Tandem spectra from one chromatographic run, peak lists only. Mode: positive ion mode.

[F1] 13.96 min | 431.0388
mz,intensity
116.0148,3
137.0830,2
163.0125,3
182.1443,3
184.9961,6
189.0622,5
192.0540,5
194.0346,7
195.0469,3
204.0238,7
204.0663,3
234.0328,3
244.9514,3
248.0479,3
248.1061,3
270.0375,4
274.0363,12
276.0489,8
277.0526,4
288.0540,4
292.2321,3
311.0697,13
313.0428,4
314.0344,8
343.1592,3
347.1065,4
354.0304,3
354.3340,2
355.0592,24
356.0804,5
371.1754,3
373.0742,100
374.0780,9
387.2289,3
429.3187,7
429.3965,4

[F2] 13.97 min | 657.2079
mz,intensity
104.0177,3
184.9982,5
194.0396,100
195.0381,7
196.0322,4
202.0275,2
241.0815,3
263.0732,2
289.0860,2
291.0565,3
329.1090,2
333.0776,19
351.0905,79
352.0941,12
353.1013,6
373.0723,8
374.0754,2
535.0743,2
537.0851,2

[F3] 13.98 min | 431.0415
mz,intensity
112.0853,3
135.1313,3
158.0390,3
158.9802,9
159.0959,3
160.0186,3
171.9470,3
176.0860,5
185.0016,10
192.0696,6
194.0461,6
202.0179,3
204.0264,5
234.0328,4
247.0451,3
251.0488,4
253.1323,3
258.0415,3
270.0427,5
272.0339,3
274.0309,13
276.0519,4
288.0501,12
311.0712,18
313.9991,3
314.0400,8
318.1660,3
329.0814,4
355.0631,22
356.0743,7
363.1506,3
373.0735,100
374.0775,17
375.0820,6
428.3370,4
429.3317,6

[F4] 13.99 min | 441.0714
mz,intensity
101.0772,3
122.0647,3
156.0600,5
163.0065,3
184.9958,12
194.0412,10
194.1250,4
204.0232,4
212.9924,3
223.0347,4
224.9882,6
258.0437,3
274.0338,11
275.0356,3
276.0489,6
283.1849,3
288.0579,5
298.0843,3
311.0667,9
314.0349,6
327.0424,3
329.1112,3
335.1383,3
346.9923,5
355.0617,30
357.0631,3
373.0378,4
373.0752,100
373.1817,3
374.0788,15
375.0722,8
375.1819,3
380.2433,3
403.2892,3
413.0623,3
439.2750,6

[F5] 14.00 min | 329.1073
mz,intensity
135.0136,4
139.0145,4
150.0684,4
156.0407,6
156.1161,6
158.1134,6
162.0442,6
172.0515,35
173.0563,6
180.0423,26
184.9984,5
185.9119,4
198.0166,4
198.0560,100
198.1254,5
199.0579,6
202.0627,4
203.1334,4
212.2131,5
222.1699,4
225.0286,4
225.2124,5
230.1346,5
231.1949,4
242.0481,4
242.0931,4
281.0966,5
282.1916,4
286.2458,4
287.0974,22
287.2487,4
289.0886,5
327.2008,9
327.2558,4
329.1063,60

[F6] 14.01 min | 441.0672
mz,intensity
104.0159,5
132.9970,3
136.0950,3
150.0643,3
154.8812,3
173.0987,3
185.0010,10
194.0361,11
195.1177,3
201.0491,4
204.0210,5
215.1360,3
245.1310,3
248.0603,9
258.0447,3
270.0411,3
274.0403,18
276.0430,7
285.0924,3
288.0402,5
290.2015,4
294.9998,3
305.0814,3
311.0712,12
314.0427,4
315.1258,3
329.0767,3
343.1834,3
347.0058,7
355.0564,20
373.0170,3
373.0757,100
373.1462,3
374.0813,10
375.0782,11
413.0626,3

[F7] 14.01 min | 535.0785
mz,intensity
123.0569,4
159.0498,5
165.0734,5
176.0299,5
176.0812,4
184.9945,100
186.0000,16
188.1058,4
194.0394,5
205.0602,4
214.9879,5
218.0473,5
228.0150,4
252.9597,4
261.0972,4
267.0320,5
270.0341,4
282.2999,12
283.0475,4
296.0139,4
329.1527,5
333.0812,9
334.9984,4
336.0393,5
351.0915,7
355.0577,8
373.0797,37
373.1568,4
399.2055,5
419.2258,4
440.0314,5
457.0511,4
476.0778,4
517.0665,9
533.0048,4
535.0790,31

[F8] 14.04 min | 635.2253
mz,intensity
123.0917,5
128.1648,3
158.0236,3
172.0568,20
180.0446,18
181.0444,3
184.9905,5
196.0555,3
198.0551,26
226.9736,8
242.0735,5
244.9570,3
253.1605,3
284.2549,3
287.0910,5
329.1061,100
329.2682,3
330.1158,9
331.1146,5
333.1066,3
362.9774,3
371.1748,3
373.0744,52
374.0721,5
375.0726,3
392.3604,3
395.0682,3
431.0504,8
432.0445,3
433.0350,6
441.0629,6
456.1712,3
496.8623,3
535.0765,3
567.2587,3
633.4073,3

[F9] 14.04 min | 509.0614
mz,intensity
133.0100,2
184.9975,11
194.0329,4
213.0603,3
220.0176,2
246.1046,2
249.0586,2
270.0440,3
274.0157,3
274.0405,5
276.0559,3
277.0372,3
311.0714,5
314.0301,3
315.2152,2
329.0834,3
333.0954,2
355.0656,11
356.0782,3
373.0748,100
374.0797,12
375.0757,10
395.0579,3
413.0847,2
441.0687,3
442.0702,2
506.3395,2

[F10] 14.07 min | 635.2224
mz,intensity
158.9748,4
172.0546,11
176.0784,3
180.0424,13
184.9933,4
196.0500,3
198.0583,26
199.0625,3
226.9741,18
234.0005,3
242.0616,3
248.0124,3
273.2166,3
274.0442,4
287.0937,4
288.0481,3
293.1710,3
329.1065,100
330.1190,8
331.1013,10
331.1323,5
343.1296,3
355.0060,4
362.9533,5
373.0732,79
374.0819,11
375.0819,5
401.0319,3
413.0747,8
415.0728,3
431.0303,10
432.1731,3
433.0326,8
441.0787,9
443.2435,3
537.0073,3

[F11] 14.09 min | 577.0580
mz,intensity
133.1100,2
160.0633,2
184.9953,11
191.1216,3
194.0399,3
219.0237,3
242.9575,3
245.0656,2
274.0266,3
288.0510,3
303.2202,3
311.0572,4
312.0021,3
355.0638,5
356.0677,2
371.1945,3
373.0765,100
374.0830,15
375.0753,6
413.0757,6
436.1469,2
441.0656,9
442.0771,3
575.5002,2

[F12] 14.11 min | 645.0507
mz,intensity
184.9962,6
204.0136,2
226.9821,3
247.0275,2
248.0190,2
268.9855,3
311.1051,2
318.0655,3
347.0061,4
373.0753,100
374.0807,15
375.0695,3
376.0677,2
413.0714,4
441.0710,19
442.0716,5
481.0509,2
509.7429,2
535.0875,4
598.0960,2

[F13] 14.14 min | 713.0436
mz,intensity
107.0935,4
124.0942,4
166.0342,4
167.0892,4
184.9966,7
226.9726,18
245.1361,4
248.0085,4
251.1292,4
252.9939,8
268.9913,5
298.0512,4
302.9198,4
309.2008,4
351.0967,5
373.0785,100
374.0801,15
375.0790,18
377.2777,4
398.0634,4
404.0823,4
413.0707,8
431.0317,4
441.0685,78
442.0392,6
442.0719,8
442.9905,4
445.0269,4
456.9742,7
463.0504,3
481.0618,4
509.0575,17
535.0880,8
577.0513,9
594.0507,4
665.5016,4

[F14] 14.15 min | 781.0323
mz,intensity
124.0995,4
158.9775,6
176.0464,4
178.0250,3
194.0398,5
226.9703,9
249.0154,3
252.9811,4
302.9111,3
362.9808,3
373.0763,79
374.0683,17
388.9814,6
401.9674,4
413.0611,4
441.0688,100
442.0706,15
443.0875,4
468.1087,3
481.0665,6
507.3259,4
509.0627,34
510.0627,10
514.9380,4
524.9565,5
531.0250,4
555.4980,4
577.0633,15
577.2581,4
604.0839,3
705.1478,4
723.1536,17
724.1603,7
725.1744,5
748.6129,4
777.6295,9

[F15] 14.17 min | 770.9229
mz,intensity
158.9782,26
226.9709,100
227.9713,3
294.9632,3
362.9620,17
363.9657,2
373.0700,14
374.0786,3
430.9493,12
431.0255,6
431.9588,3
433.0235,2
441.0693,11
443.0571,2
463.0482,3
498.9553,4
501.0291,3

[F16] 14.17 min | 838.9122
mz,intensity
158.9786,11
216.9360,3
226.9711,100
294.9637,11
357.1025,3
362.9556,38
363.9597,4
373.0793,14
375.0720,3
430.9562,40
431.0320,3
441.0677,11
442.0694,4
498.9445,10
499.0211,5
509.0625,3
535.0813,2
566.9406,5
567.0413,5
577.0624,2
634.9512,2
837.2709,9

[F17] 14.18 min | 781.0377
mz,intensity
158.9776,17
185.0951,4
226.9756,19
228.9748,3
252.9853,4
256.0181,4
287.0297,3
373.0751,88
374.0689,15
375.0901,6
378.9561,4
388.9771,4
395.0673,3
396.9115,3
431.0360,3
437.1436,3
441.0707,100
442.0760,12
456.9719,4
463.0323,4
481.0681,3
509.0653,23
510.0565,4
524.9609,4
531.0350,8
535.0840,3
577.0598,9
645.0944,3
647.0452,5
723.1748,3
724.1935,3
725.1448,3
764.2357,3
777.6288,4
778.1100,4
778.6143,3

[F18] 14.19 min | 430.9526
mz,intensity
111.0910,5
123.0967,4
137.0787,8
158.9792,100
159.9884,4
160.9201,6
162.0607,5
176.9795,4
179.1171,4
182.1512,5
194.1621,5
214.0327,3
226.9695,73
227.9772,5
238.1658,4
249.1796,8
251.0804,3
267.2037,4
279.0973,3
288.0254,5
304.0952,4
311.3173,7
316.2779,5
317.2259,3
319.0912,4
330.1331,3
345.1774,4
355.0582,5
365.1540,5
373.0705,19
374.0813,7

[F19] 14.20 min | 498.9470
mz,intensity
133.0422,2
158.9789,100
159.9822,3
181.0539,2
187.1105,2
192.0567,3
226.9713,83
227.0493,2
227.9729,4
237.0985,3
248.0136,5
269.0827,2
298.1055,2
317.1308,2
373.0742,15
433.0088,4
497.2438,2

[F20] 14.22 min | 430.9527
mz,intensity
104.1336,3
156.9967,3
158.9796,100
159.9799,3
161.2090,3
162.9676,3
182.1408,7
214.1303,7
221.1949,3
226.9703,68
233.0033,3
248.0422,3
267.1117,3
267.1976,3
270.0361,3
271.1621,3
276.0419,4
289.1826,3
294.1911,3
298.1898,4
299.1914,4
311.3212,11
312.3288,6
326.2514,3
329.1283,3
355.0637,4
370.1194,3
373.0818,8
374.0748,3
383.2681,4
384.2926,4
385.2139,3
387.2244,4
388.2121,7
428.2758,4
429.3240,4

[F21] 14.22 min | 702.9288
mz,intensity
120.9731,2
149.1451,2
158.9762,21
194.0397,6
226.9707,100
227.9747,6
294.9611,5
351.0844,6
352.1033,2
362.9562,11
373.0705,12
374.0758,3
430.9538,5
441.0846,3
537.5372,3
544.1073,3
559.5272,3
561.5294,6
562.5262,3
563.5513,9
564.5413,3
701.1792,3

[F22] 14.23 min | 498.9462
mz,intensity
138.0632,3
157.0153,4
158.0274,4
158.9776,100
159.0534,4
159.9882,7
165.0122,5
184.9960,6
191.1379,3
224.0314,3
225.0397,5
226.9723,89
227.9773,3
240.1158,4
248.0137,4
249.0000,3
253.1701,4
274.0444,3
288.0463,3
295.0378,6
307.1847,4
314.0461,3
318.0274,4
340.0875,3
346.9841,4
355.0943,4
362.9704,4
363.1593,3
373.0721,15
374.0774,5
381.3216,11
389.0644,4
400.8055,4
412.2448,4
433.3081,3
440.2016,3

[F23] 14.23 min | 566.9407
mz,intensity
158.9785,58
159.9745,2
171.1489,2
183.1611,2
184.2210,2
211.1494,2
226.0872,2
226.9716,100
239.1398,2
251.0684,3
265.1262,2
283.3007,3
287.1106,3
295.9750,2
296.3446,2
298.0396,3
310.3024,2
311.0500,3
313.0490,3
329.1124,4
355.0756,2
365.2141,2
373.0758,27
375.0810,4
413.0533,2
431.2201,2
436.0557,2
443.3381,2
505.3199,3
518.3465,4
519.3532,2
533.2614,2
564.4033,4
565.2193,2
565.3713,2
565.4088,4

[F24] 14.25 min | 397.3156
mz,intensity
112.0867,3
126.1069,3
166.1023,2
180.0759,2
194.0987,10
196.1135,2
206.1301,7
218.1476,2
222.0947,2
223.1462,2
234.1359,13
236.1460,7
237.1595,2
263.2094,4
265.2016,3
277.1999,2
279.1698,2
279.2091,4
280.1713,3
280.1976,3
280.9889,3
291.1971,70
292.2001,17
293.1988,3
296.2354,2
336.2587,100
336.3160,4
337.2208,3
337.2612,25
338.2562,6
369.2920,2
382.3133,3
395.3003,4
397.3159,6

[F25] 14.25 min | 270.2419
mz,intensity
98.0665,4
105.0014,8
111.0992,4
122.1069,6
126.1024,13
126.1247,4
140.1200,27
141.1351,6
149.1071,5
150.1043,5
151.1025,4
153.1431,4
157.0656,5
160.1074,4
167.1332,28
168.1172,27
169.1186,11
170.1077,4
179.1319,10
189.1346,12
195.1075,5
202.1545,5
207.1691,21
208.1738,7
213.0937,5
221.1367,4
224.1450,6
225.1782,100
226.1329,4
226.1752,26
230.1593,10
239.1456,4
251.0123,4
254.2894,4

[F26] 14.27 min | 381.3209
mz,intensity
98.0727,2
112.0834,8
121.0751,2
126.1021,10
127.1060,2
152.0885,2
152.1202,3
157.1467,3
168.1193,3
170.1351,2
178.0988,3
180.1176,4
182.1291,3
206.0978,5
206.1367,11
207.1372,2
224.1109,3
225.1794,12
234.1319,28
235.1342,3
236.1490,11
261.1737,2
263.1633,5
263.1964,3
275.1596,2
279.1965,16
280.1914,4
281.2404,2
291.1956,49
292.1980,7
308.2233,2
322.2351,5
336.2585,68
337.2641,13
338.2513,3
381.3205,100

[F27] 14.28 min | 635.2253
mz,intensity
172.0560,11
180.0413,13
198.0533,17
199.0555,2
287.0915,5
329.1070,100
330.1104,12
331.1068,6
373.0753,6

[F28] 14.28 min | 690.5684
mz,intensity
97.1076,3
104.1372,2
109.1089,3
135.1264,3
194.0356,2
195.0381,2
219.2297,2
237.2427,8
239.2620,7
240.2630,3
280.2840,6
311.2786,6
312.2821,2
313.2976,3
316.7143,3
333.0773,3
351.0937,4
373.0706,10
374.0756,2
547.5153,5
548.5101,5
548.5562,2
549.5370,100
550.5389,36
551.5449,13
634.0635,2
688.3646,2

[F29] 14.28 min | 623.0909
mz,intensity
126.0010,6
208.9809,5
254.9483,4
269.0104,4
289.9742,6
290.9558,5
291.9666,6
309.9802,4
311.0249,4
329.9875,5
331.9835,8
333.9713,4
349.9950,4
351.9867,11
352.9763,4
353.9902,5
371.9986,5
373.0793,5
373.9983,4
394.0062,20
396.0005,4
414.0109,19
416.0087,14
456.0270,11
458.0145,6
476.0322,16
478.0312,33
540.0543,90
541.0590,16
558.0658,27
559.0599,4
623.0848,100

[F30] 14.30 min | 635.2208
mz,intensity
172.0555,12
180.0426,12
198.0542,23
199.0551,2
287.0887,3
329.1061,100
330.1093,15
331.1044,7
373.0756,3

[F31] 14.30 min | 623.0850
mz,intensity
126.0032,4
186.9801,4
249.0049,5
269.9614,5
274.9580,4
290.9535,4
291.9629,7
331.9825,13
333.9752,5
349.9910,4
351.9981,9
353.9837,13
373.9991,4
394.0067,12
396.0108,4
412.0233,3
414.0129,9
415.0047,4
416.0125,16
456.0307,13
458.0236,6
476.0364,21
478.0322,26
479.0333,4
540.0518,79
541.0576,5
558.0695,32
623.0836,100

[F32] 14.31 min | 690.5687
mz,intensity
95.0931,3
97.1098,3
98.1137,3
110.1156,2
111.1298,3
121.1114,6
123.1258,5
135.1255,7
153.1403,4
182.1156,2
194.0418,3
213.0973,2
215.1389,2
219.2270,3
220.2378,2
237.2364,11
238.2512,3
239.2553,9
280.2874,4
282.3014,3
284.1567,2
311.2881,3
314.2991,3
329.1071,3
341.0378,6
373.0772,4
376.9763,2
386.1331,3
400.0101,2
454.3332,2
547.5157,9
548.5096,2
549.5359,100
549.6541,3
550.5391,27
551.5448,12

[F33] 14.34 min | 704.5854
mz,intensity
99.0863,4
107.0902,8
107.1088,5
135.1423,4
137.1445,4
138.0681,5
146.0102,5
163.0752,4
177.1780,6
180.0394,5
194.0409,5
201.0488,5
229.1744,5
239.2574,8
251.2578,8
267.0335,4
270.2619,10
284.0096,4
294.3043,11
307.1932,8
319.0569,5
329.1117,10
351.0952,7
373.0738,16
374.0701,4
396.1999,5
397.1246,5
544.1019,7
546.1216,5
555.7617,5
561.5343,40
562.5360,13
563.5509,100
564.5524,50
565.5541,10
626.2469,5

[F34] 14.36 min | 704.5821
mz,intensity
111.1291,4
123.1261,8
126.0662,6
151.1586,3
184.0863,4
189.0768,3
194.0414,14
198.1646,3
215.0902,3
229.1689,5
233.2467,12
234.1109,4
237.2402,5
265.1044,4
273.0488,4
280.2955,6
294.3008,12
307.1259,5
319.0570,4
321.0406,6
329.1118,4
330.1142,7
333.0814,4
351.0850,9
360.1444,6
361.0863,4
373.0693,10
403.0774,4
409.0046,4
461.2174,3
561.5422,25
562.5417,18
563.5515,100
564.5555,18
565.5629,14
702.4542,4

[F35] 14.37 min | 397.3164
mz,intensity
98.0704,5
120.0913,14
121.0737,4
124.0852,6
135.0053,5
154.0793,4
163.0004,4
175.0735,4
180.1221,8
181.1208,4
194.0954,6
195.1290,4
207.1447,5
208.0768,11
213.0870,4
225.1029,4
225.1975,5
231.1280,6
234.1320,16
236.1430,6
244.1584,4
263.2001,5
273.0406,14
279.1889,5
285.2572,6
291.1966,57
292.2034,10
294.1719,4
294.7161,5
297.0469,4
319.2510,4
336.2537,100
337.2574,16
352.1997,5
382.3091,4
395.4307,7

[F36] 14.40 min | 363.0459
mz,intensity
131.9562,11
143.0101,7
148.0932,8
149.9712,7
150.0689,7
168.8868,7
171.1739,7
177.9969,18
185.0674,8
187.1348,7
187.9946,9
190.0077,15
196.1522,9
197.1380,7
200.1008,9
201.0143,9
204.9966,8
208.9979,9
209.9738,9
218.0926,8
220.8853,6
222.0641,12
225.1320,8
227.0815,7
230.0208,9
231.0097,8
234.0182,7
234.0694,8
239.1195,8
247.0725,7
266.1407,7
273.0467,100
274.0459,12
275.0365,36
309.0860,7
320.2665,8

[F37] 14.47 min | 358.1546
mz,intensity
110.0813,8
119.0918,8
123.0516,7
123.0769,6
138.0546,9
144.0023,7
148.9720,5
149.0719,7
160.0880,6
162.0639,5
163.0818,7
165.1036,28
166.1100,10
174.0771,6
174.9458,6
196.0364,7
210.0350,6
210.1043,7
210.9900,6
211.1116,83
212.1203,100
213.1255,20
214.1318,6
216.0201,8
230.9865,6
233.2134,6
258.1383,7
259.0726,6
274.1899,6
278.1311,8
305.1472,6
312.1429,12
313.0377,9
322.1011,6
340.1491,12
358.1521,21

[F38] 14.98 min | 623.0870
mz,intensity
126.0025,3
269.9634,4
287.9728,4
289.9685,7
290.9523,3
291.9611,4
309.9801,4
329.9895,5
331.9835,13
333.9791,4
349.9930,5
351.9927,9
353.9861,4
373.9964,4
394.0056,20
396.0049,6
414.0143,10
416.0065,10
456.0299,20
458.0205,6
476.0359,23
478.0324,36
479.0310,3
540.0538,83
541.0532,11
558.0648,31
559.0687,5
623.0875,100

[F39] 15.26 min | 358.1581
mz,intensity
97.0360,7
125.1192,7
144.9725,5
149.0843,8
154.0300,5
165.1036,26
166.1090,14
166.9469,5
174.0570,5
210.1063,12
211.1151,100
212.1215,57
213.1156,13
222.8965,5
223.1888,6
227.9491,6
235.1051,6
235.9503,6
243.1691,7
246.0229,7
246.9292,5
251.0035,7
266.0109,6
282.1631,7
286.1646,5
287.9698,8
288.9055,5
298.8681,5
311.1236,5
312.1476,12
319.8581,7
322.8918,5
332.9835,5
340.1504,11
341.2639,5
358.1533,12

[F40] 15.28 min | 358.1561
mz,intensity
105.0395,15
141.9649,6
142.0424,6
159.0837,6
165.1095,17
166.1081,8
167.0308,7
174.0757,8
190.0856,9
193.0280,6
195.1056,6
210.1067,13
211.1109,92
212.1204,100
213.1216,10
214.1270,6
229.9475,7
230.0636,7
231.0971,8
240.1107,6
246.0193,6
246.9609,7
247.9528,9
251.1877,6
254.0013,9
257.9845,6
258.1491,9
274.8367,8
283.9680,7
294.1375,13
296.1499,6
298.0216,6
312.1476,9
312.8744,6
340.1502,14
353.9215,7

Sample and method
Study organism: Colostethus panamansis
Acquired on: maXis
Extract: ethyl acetate
Medium: R2A broth
Setting: dorsal skin
Title: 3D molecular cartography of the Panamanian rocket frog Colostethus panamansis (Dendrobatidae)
